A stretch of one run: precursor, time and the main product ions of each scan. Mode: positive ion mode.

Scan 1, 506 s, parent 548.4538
115.112	147
133.086	121
173.154	337
214.152	108
231.194	160
233.178	134
269.714	190
277.216	143
301.220	173
308.241	108
320.750	112
422.354	125
539.913	999
540.415	463
540.917	229
541.423	156
542.396	216
542.895	290

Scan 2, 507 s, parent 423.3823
95.085	125
105.069	238
107.086	205
109.101	171
121.101	181
133.101	137
135.117	294
147.116	127
161.132	218
193.158	165
205.195	220
217.193	159
219.176	298
231.210	167
245.223	129
327.267	999
328.270	342
339.265	334

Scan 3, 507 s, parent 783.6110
105.070	24
107.047	21
111.121	20
135.123	22
149.024	20
189.018	22
227.201	20
393.297	999
394.299	210
395.301	61
395.351	30
413.265	391
414.269	119
415.272	30
429.267	27
431.273	22
478.314	23
780.578	28

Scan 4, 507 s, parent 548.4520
115.111	280
173.155	137
243.173	192
269.720	116
273.166	131
277.212	111
289.234	169
295.229	146
298.737	137
328.259	111
347.279	119
539.912	999
540.416	693
540.911	213
541.417	102
542.386	218
542.892	221
543.386	102

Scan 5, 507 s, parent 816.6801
127.149	75
133.091	115
177.116	81
185.146	64
242.965	64
311.307	69
325.274	64
341.330	64
353.219	66
413.267	133
418.266	75
429.239	999
430.241	369
431.245	95
799.618	251
800.619	141
814.431	75
814.623	179

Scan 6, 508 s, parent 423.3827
109.103	243
121.101	380
133.103	152
135.116	153
137.131	127
159.115	121
179.181	113
193.159	165
205.161	113
205.196	226
215.177	117
217.196	186
219.173	412
245.188	188
259.206	117
327.270	999
328.272	199
339.269	257

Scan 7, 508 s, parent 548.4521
115.113	198
117.092	167
173.154	367
214.155	79
231.195	323
233.172	90
269.721	177
270.221	104
298.740	95
327.763	88
330.241	112
347.283	81
539.913	999
540.415	790
540.918	267
542.392	278
542.893	260
543.392	93

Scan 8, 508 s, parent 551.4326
115.112	372
117.090	247
173.153	468
214.155	261
231.196	196
243.174	179
272.201	176
277.221	304
295.225	253
539.915	931
540.415	871
540.915	338
541.419	190
542.390	533
542.889	443
548.426	880
548.928	999
549.426	414

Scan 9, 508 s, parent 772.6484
97.097	133
117.094	127
133.088	133
177.117	121
189.130	121
215.907	121
243.170	138
247.129	121
283.176	149
309.184	155
341.340	166
381.108	121
381.259	199
413.262	166
503.304	166
751.563	133
755.589	999
756.584	177

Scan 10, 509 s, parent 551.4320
115.113	258
173.153	413
174.158	116
214.155	169
231.194	176
233.175	117
243.177	194
298.739	116
539.914	514
540.413	819
540.916	306
542.390	616
542.889	448
543.394	120
548.425	860
548.926	999
549.431	641
549.932	142

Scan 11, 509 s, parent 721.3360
105.034	999
117.086	319
123.042	493
171.133	377
173.154	348
177.093	971
177.119	464
178.093	435
180.095	348
187.140	362
261.178	333
284.267	362
343.092	319
378.192	594
388.048	348
411.342	333
718.359	565
718.484	449

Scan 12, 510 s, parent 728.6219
121.096	114
133.086	284
149.018	104
177.111	109
233.171	118
283.259	114
335.126	118
337.104	999
338.114	222
341.342	185
365.140	156
385.368	208
487.340	147
505.367	114
677.484	128
711.559	606
712.564	450
726.583	170

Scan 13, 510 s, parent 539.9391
115.111	351
117.092	214
173.153	999
174.139	223
214.156	315
231.195	707
233.175	520
243.176	278
261.204	310
269.717	762
272.201	265
289.237	269
298.737	287
330.234	178
405.318	506
464.359	182
537.191	219
538.197	333

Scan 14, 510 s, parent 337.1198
98.103	555
109.102	555
114.092	527
123.117	527
125.093	666
135.114	666
142.121	611
149.134	638
151.094	527
156.142	527
170.151	611
180.186	611
191.176	583
294.178	555
321.315	999
335.133	472

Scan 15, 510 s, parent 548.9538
115.112	123
117.092	191
173.153	544
174.156	72
231.196	280
243.174	87
251.182	82
269.718	292
270.216	71
298.739	182
299.244	103
539.914	999
540.416	773
540.917	398
542.390	440
542.895	193
543.396	98
547.390	74

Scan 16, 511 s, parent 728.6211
115.113	190
131.073	123
133.086	200
133.104	123
149.023	128
177.109	184
337.105	958
338.108	425
339.108	236
341.341	220
365.137	282
366.140	205
459.278	159
570.477	138
711.567	999
712.573	184
713.589	154
725.320	133

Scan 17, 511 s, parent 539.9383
115.111	983
117.090	500
173.152	909
174.157	409
175.133	590
185.133	467
231.195	688
233.174	467
241.194	360
243.175	369
269.717	679
272.195	401
289.238	450
298.741	532
299.242	393
327.760	344
537.183	999
537.392	401

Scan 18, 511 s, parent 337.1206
123.112	912
133.984	825
199.099	999
274.960	912
319.235	825
321.311	608
322.313	738

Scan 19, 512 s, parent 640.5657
116.090	123
135.103	128
141.114	312
152.096	123
177.100	179
187.094	128
227.122	159
235.163	128
306.210	128
330.248	128
341.340	154
342.345	138
385.225	215
623.451	128
623.508	999
624.512	405
625.513	200
638.490	133

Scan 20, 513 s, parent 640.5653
117.092	85
133.085	219
173.152	61
177.113	169
178.113	67
197.238	52
221.137	126
265.164	98
313.274	65
341.341	78
371.226	124
372.224	61
385.368	124
429.399	78
580.484	63
623.508	999
624.512	410
625.517	95

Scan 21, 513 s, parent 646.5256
109.073	500
129.089	523
175.130	500
209.208	500
287.158	500
337.099	737
341.216	523
358.259	547
365.160	500
374.296	500
535.387	500
602.484	500
612.456	500
637.967	500
642.076	547
642.535	832
643.555	999
644.455	690

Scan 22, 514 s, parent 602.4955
105.035	851
107.965	370
141.116	999
150.934	426
178.114	721
188.104	444
203.125	407
224.203	407
255.237	518
305.740	389
365.141	833
442.800	463
461.383	407
488.314	407
521.094	426
582.556	389
588.415	407
600.459	481

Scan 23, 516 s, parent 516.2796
105.033	101
123.043	29
143.986	13
167.094	14
177.091	999
178.094	102
179.097	14
199.133	20
377.195	150
378.198	60
466.339	45
466.854	24
467.336	20
476.320	14
478.346	13
500.234	16
513.410	224
514.414	162

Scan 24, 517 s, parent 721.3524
101.055	143
105.033	564
123.044	169
177.091	999
178.094	493
255.156	143
257.710	156
277.183	143
283.269	188
297.166	143
378.203	285
423.033	143
473.125	182
487.327	143
525.378	149
600.276	143
717.376	156
719.517	246

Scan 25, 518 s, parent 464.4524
125.129	25
133.086	33
134.115	29
152.106	26
167.182	25
175.022	26
177.085	26
177.111	85
195.122	325
253.286	41
341.339	59
385.370	34
421.355	29
427.362	26
447.403	999
448.404	268
449.404	49
462.305	32

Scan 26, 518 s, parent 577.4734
117.091	181
173.153	300
175.130	217
227.195	197
231.196	326
241.196	135
243.176	135
269.721	394
291.212	202
299.246	150
341.260	166
342.289	155
568.931	999
569.437	409
569.936	192
570.436	404
571.899	171
572.406	217

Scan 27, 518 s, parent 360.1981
105.034	222
149.022	52
159.858	38
163.075	999
164.080	194
179.037	38
256.203	38
322.115	40

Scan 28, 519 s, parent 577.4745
115.112	155
117.091	138
173.154	236
231.196	122
233.177	87
243.171	113
269.721	94
272.194	66
301.722	63
308.249	63
327.758	62
347.281	75
568.935	999
569.436	770
569.936	221
570.446	110
571.411	144
571.922	138

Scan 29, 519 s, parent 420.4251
89.057	62
107.088	117
111.118	60
133.087	309
149.024	65
151.096	999
152.099	92
153.100	57
187.159	70
253.294	122
348.215	65
377.323	75
401.221	70
403.377	852
404.377	214
405.376	90
417.187	77
418.191	125

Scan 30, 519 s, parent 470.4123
97.031	549
133.086	524
153.051	549
159.117	599
167.141	524
175.017	999
232.995	524
247.883	624
251.263	774
272.112	500
295.219	524
327.091	500
332.256	524
365.192	500
375.344	574
427.278	824
431.393	599
451.420	500

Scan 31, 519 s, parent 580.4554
115.111	115
117.091	91
173.153	276
233.177	123
243.172	175
269.718	90
298.743	84
568.932	332
569.436	253
569.940	235
570.434	77
571.409	184
571.913	77
572.406	91
577.446	687
577.949	999
578.451	463
578.949	128

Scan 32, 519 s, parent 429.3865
91.055	198
93.073	149
122.054	149
150.136	149
155.028	149
162.103	149
169.082	170
201.113	142
233.112	205
298.789	142
379.673	142
384.344	177
395.363	198
409.376	149
413.373	248
426.362	999
427.306	220
427.364	524

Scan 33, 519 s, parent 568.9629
115.113	875
117.092	222
173.153	999
174.156	274
231.197	496
233.178	359
251.180	424
269.717	281
272.197	365
273.198	202
289.236	385
298.743	457
299.244	261
308.245	228
327.755	274
405.323	248
417.299	274
463.371	202

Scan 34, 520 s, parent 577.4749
115.112	186
117.092	149
173.154	314
175.133	77
231.196	198
233.175	86
269.720	124
272.193	94
289.237	80
298.743	127
327.759	154
347.277	79
568.934	999
569.433	769
569.937	278
571.410	204
571.913	145
572.409	115

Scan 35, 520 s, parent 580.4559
115.112	105
117.091	144
173.152	228
231.196	91
233.176	81
243.175	101
269.720	111
298.738	93
299.246	87
568.935	294
569.435	512
569.935	296
571.413	305
571.917	172
577.446	670
577.951	999
578.452	453
578.953	100

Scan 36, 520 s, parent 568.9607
115.112	999
117.090	518
173.153	932
174.151	298
175.135	402
185.133	292
214.154	256
231.194	798
233.174	518
241.198	493
243.178	250
269.718	609
272.197	365
289.236	262
290.230	292
298.742	359
328.265	256
347.284	347

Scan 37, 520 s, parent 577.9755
115.111	268
117.090	175
173.153	564
231.195	155
233.177	138
241.199	101
269.718	242
270.222	71
272.195	96
289.234	118
298.741	95
327.759	82
568.934	999
569.435	572
569.939	303
571.413	292
571.913	232
572.414	114

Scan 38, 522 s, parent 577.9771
115.112	190
117.091	176
173.154	413
175.131	48
231.193	214
233.174	108
243.177	53
269.719	103
270.223	46
289.239	57
298.740	174
327.760	66
568.934	999
569.435	662
569.938	295
571.411	252
571.914	167
572.411	78

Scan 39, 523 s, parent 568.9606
115.111	302
117.091	319
173.154	999
174.155	277
193.146	158
214.154	189
231.194	669
233.177	231
243.176	279
269.719	367
272.196	203
289.238	285
298.739	356
299.239	164
301.216	178
327.759	322
347.280	229
552.496	392

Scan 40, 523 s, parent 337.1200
107.084	523
138.982	452
158.065	452
167.892	523
182.078	452
284.292	999

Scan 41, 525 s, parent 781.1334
113.130	182
115.111	999
117.089	787
173.153	848
174.154	416
175.135	280
227.198	401
231.192	257
233.174	446
255.232	817
256.233	197
337.101	280
365.137	999
463.354	212
487.315	227
767.469	250
777.600	189
779.481	371

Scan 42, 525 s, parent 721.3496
105.034	627
123.043	351
132.987	245
153.091	255
177.091	999
238.158	255
253.211	234
277.233	266
337.748	255
377.197	521
400.312	234
408.371	245
421.317	266
473.140	276
502.372	255
585.410	255
718.553	340
719.435	255

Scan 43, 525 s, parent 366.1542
149.020	999
243.103	772
273.021	863
314.669	909

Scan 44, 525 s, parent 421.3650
107.088	138
121.105	208
127.147	201
149.023	756
167.032	271
173.138	110
175.149	173
177.162	114
189.123	118
191.182	205
207.174	150
217.159	999
218.159	405
243.173	118
251.049	268
337.251	122
365.136	130
403.327	122

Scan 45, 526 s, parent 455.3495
112.085	67
121.105	78
134.003	105
137.137	91
141.133	81
175.016	999
176.018	125
177.159	67
187.154	74
193.030	253
209.119	67
277.223	84
301.157	118
403.277	71
407.251	67
412.246	74
413.186	216
429.308	81

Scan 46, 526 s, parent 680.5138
227.203	111
251.047	105
327.079	253
328.084	114
337.101	137
365.140	143
383.137	510
384.137	105
385.139	87
409.332	93
439.205	559
440.206	207
495.268	271
496.268	119
607.392	84
663.452	999
664.457	696
666.468	82

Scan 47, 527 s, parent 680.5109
251.044	90
283.256	73
307.108	88
327.079	437
328.078	123
365.134	269
366.140	100
377.195	90
383.143	391
384.148	151
439.203	504
440.210	211
487.314	78
495.262	259
496.271	115
663.453	999
664.455	618
665.460	88

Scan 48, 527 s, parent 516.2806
105.034	215
106.035	47
107.084	28
123.046	54
124.047	25
177.091	999
178.095	170
179.095	55
199.135	25
297.243	39
329.187	26
337.163	26
377.196	188
378.203	58
419.373	29
477.311	178
478.307	125
499.233	43

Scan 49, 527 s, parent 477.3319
125.093	352
149.028	463
161.097	425
177.089	980
199.130	388
220.945	352
285.228	352
296.269	352
301.901	407
337.157	943
338.161	999
404.240	407
432.432	370
443.315	370
455.144	629
461.370	388
475.295	555
475.377	536

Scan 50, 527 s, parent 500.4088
105.034	199
106.036	120
114.094	88
141.109	111
141.164	160
147.114	72
150.066	94
175.015	999
177.091	208
193.027	78
315.173	153
316.177	130
358.225	81
377.186	120
452.429	75
455.324	176
456.319	91
463.296	91

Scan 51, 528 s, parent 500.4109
113.060	54
142.119	62
175.015	999
176.018	181
177.092	186
178.100	59
193.027	76
245.220	59
269.887	62
315.171	316
316.171	119
334.194	62
369.779	84
445.163	57
455.337	227
456.330	59
457.341	70
463.299	81

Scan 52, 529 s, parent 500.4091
105.033	30
135.029	22
141.113	29
141.166	43
169.128	22
175.016	999
176.018	94
177.092	155
178.094	41
193.026	67
199.093	26
315.173	266
316.175	55
419.377	34
455.329	154
456.331	45
457.328	27
463.300	33

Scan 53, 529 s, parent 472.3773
161.135	34
173.102	33
175.015	999
176.020	87
177.026	44
193.026	104
263.078	33
270.275	29
277.147	31
289.288	33
315.170	452
316.169	66
317.171	33
317.235	33
371.221	33
455.331	155
470.282	34
470.416	31

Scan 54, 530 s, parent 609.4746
115.113	86
173.153	206
231.193	170
269.719	104
289.231	102
301.218	86
327.760	95
423.362	411
424.365	196
597.953	398
598.456	440
598.958	99
599.459	102
600.934	174
606.470	999
606.970	996
607.416	113
607.470	634

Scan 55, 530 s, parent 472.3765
98.985	21
105.031	18
141.166	23
145.102	25
153.057	18
157.008	22
169.038	19
175.016	999
176.019	89
177.019	19
193.025	29
247.886	19
285.063	19
315.171	211
316.171	36
428.299	18
455.331	142
457.333	25

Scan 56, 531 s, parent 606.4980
115.113	313
117.092	400
173.153	585
175.134	110
231.195	274
233.175	136
269.724	175
298.741	157
301.216	142
327.758	164
423.365	134
597.955	999
598.457	935
598.959	344
599.460	151
600.434	151
600.931	149
601.431	103

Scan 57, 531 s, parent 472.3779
129.987	11
133.086	11
141.163	30
143.102	13
153.057	13
175.016	999
176.020	75
179.003	11
193.026	42
277.140	12
295.263	13
315.172	244
316.177	68
317.182	36
455.327	105
456.334	20
457.336	14
470.425	18

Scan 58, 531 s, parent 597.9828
115.112	527
117.092	345
141.114	999
173.154	736
175.135	401
214.158	188
231.195	254
233.174	619
269.719	507
291.214	213
298.740	213
299.237	218
301.217	208
327.768	309
347.279	198
356.781	208
405.317	228
595.439	385

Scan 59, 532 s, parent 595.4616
112.086	259
115.112	175
141.113	999
142.116	259
173.153	498
175.013	114
175.134	215
176.135	131
193.141	158
199.168	138
231.157	135
231.195	723
232.183	161
233.172	350
289.237	212
309.223	118
349.256	155
405.325	269

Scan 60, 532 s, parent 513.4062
105.034	273
106.038	55
123.046	52
132.094	50
155.095	47
177.091	999
178.095	119
185.152	76
211.134	52
250.252	69
251.250	45
257.152	45
297.238	52
377.196	285
378.201	40
476.433	45
511.324	55
511.398	173

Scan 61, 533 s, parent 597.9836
112.087	193
115.111	348
117.091	140
141.113	543
173.153	999
214.154	153
231.196	231
233.175	366
243.176	164
269.720	345
270.223	141
272.196	289
272.699	144
289.238	138
291.217	156
298.741	275
327.758	276
330.237	127

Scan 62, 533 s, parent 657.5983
109.104	159
111.119	91
121.098	84
269.064	84
283.262	122
292.254	115
339.290	999
340.292	351
341.300	111
357.301	230
358.298	115
505.832	88
603.534	530
604.535	219
605.540	138
611.925	88
622.545	149
654.568	95

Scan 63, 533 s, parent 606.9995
115.112	384
117.091	209
173.154	613
175.132	171
231.195	224
233.176	168
269.719	318
289.238	115
298.741	167
327.759	118
356.784	78
597.956	999
598.456	741
598.958	239
600.432	213
600.936	130
601.431	95
605.459	109

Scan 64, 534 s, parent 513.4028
105.032	260
107.088	48
111.082	50
123.048	52
133.102	43
175.017	45
177.091	999
178.093	89
196.139	41
315.166	65
370.108	41
377.193	156
378.198	50
435.356	41
455.330	54
472.393	43
477.306	124
511.400	76

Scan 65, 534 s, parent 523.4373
98.982	44
105.030	69
106.036	31
124.999	26
145.121	49
148.116	31
170.091	26
177.093	29
221.147	34
243.098	92
267.189	31
315.191	30
383.254	295
384.256	89
442.282	26
479.313	74
505.425	26
521.214	999

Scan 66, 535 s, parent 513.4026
95.086	57
105.034	242
169.069	48
175.017	50
177.091	999
178.091	74
193.124	85
195.136	72
211.136	96
212.131	76
217.194	50
283.173	92
308.999	46
332.898	46
353.335	46
377.194	207
480.395	48
499.241	59

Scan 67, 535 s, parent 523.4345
98.986	20
105.037	23
106.075	23
123.048	53
145.123	64
164.111	21
177.094	38
197.229	21
231.199	27
243.099	105
244.102	24
302.063	22
383.256	152
384.259	39
479.321	25
479.400	31
505.435	33
521.215	999

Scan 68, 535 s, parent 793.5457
137.132	86
197.137	89
231.196	86
265.168	86
337.104	999
338.108	194
339.104	86
365.140	145
484.368	82
503.313	82
505.277	86
523.407	86
611.925	78
679.451	101
696.467	86
790.633	108
791.629	93
792.018	86

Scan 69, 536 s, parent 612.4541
115.111	102
173.155	173
201.113	48
214.154	48
231.196	34
243.175	71
272.199	66
301.218	50
543.379	37
600.439	94
600.933	169
601.436	104
608.946	819
609.449	999
609.529	69
609.951	739
610.452	235
610.950	126

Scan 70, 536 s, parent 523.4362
105.035	22
125.001	26
143.086	16
145.123	51
237.149	17
243.099	154
251.053	17
337.065	16
383.255	117
384.260	46
391.813	18
457.320	20
467.346	16
477.558	19
480.318	18
480.392	18
507.417	22
521.214	999

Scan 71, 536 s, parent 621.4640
105.035	393
173.151	803
188.096	428
200.088	428
203.170	446
221.120	428
240.144	410
243.173	428
249.058	393
311.282	446
366.224	464
472.894	393
574.398	410
607.513	606
618.290	482
618.472	446
619.415	999
619.916	500

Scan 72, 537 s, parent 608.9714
115.111	128
117.091	149
173.154	179
231.196	84
233.173	56
289.238	36
371.239	36
529.409	43
597.953	238
598.457	210
598.956	94
599.455	57
600.434	132
600.939	49
606.468	999
606.970	677
607.416	46
607.471	378

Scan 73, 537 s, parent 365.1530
143.969	624
149.023	624
150.022	999
164.083	624
233.153	624
234.119	624
243.093	562
252.879	687
348.738	718

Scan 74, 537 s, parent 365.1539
113.096	593
128.953	593
142.157	625
158.962	999
170.966	593
243.102	749
265.253	625
363.207	531
363.248	718

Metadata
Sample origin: Homo sapiens
Instrument: maXis
Material: skin swab
Title: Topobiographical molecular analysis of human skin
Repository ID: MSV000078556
